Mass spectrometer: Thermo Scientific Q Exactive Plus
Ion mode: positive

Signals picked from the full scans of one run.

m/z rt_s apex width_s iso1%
591.2786 568 7.4e5 6 -
445.9290 568 7.3e5 3 77
613.2994 569 1.0e6 6 42
174.1278 569 6.0e5 648 -
525.3244 570 3.5e6 4 53
516.8112 570 2.6e6 4 41
692.4183 570 1.6e6 4 72
343.1655 570 1.2e6 4 20
508.2983 570 1.1e6 3 39
1181.6273 570 6.8e5 3 63
296.1626 570 6.2e5 4 -
645.2356 570 5.5e5 6 31
700.9314 571 3.3e6 4 64
480.6263 571 7.0e5 4 67
510.3010 571 6.7e5 6 53
488.3197 571 5.3e5 2 -
694.4213 571 2.5e6 6 63
463.2837 571 2.3e6 6 62
451.9325 571 1.5e6 4 70
685.9084 571 1.1e6 5 67
638.3015 571 7.5e5 10 -
679.3970 571 5.9e5 6 74
528.3322 571 5.8e5 7 68
457.6081 572 2.1e6 5 68
651.3215 572 1.1e6 6 34
458.9434 572 7.3e5 6 70
446.3111 573 1.0e6 4 25
466.2796 573 7.6e5 5 -
460.6045 573 5.3e5 4 83
714.4311 575 6.2e5 4 84
731.4575 575 4.0e6 4 68
722.9443 575 1.3e6 4 73
222.1853 575 7.4e5 4 -
495.3016 575 5.8e5 4 73
547.3371 576 2.7e6 4 55
477.9590 576 2.0e6 6 65
472.2833 576 1.8e6 5 68
538.8240 576 1.5e6 4 52
466.6078 576 1.3e6 4 75
716.4341 576 1.1e6 7 68
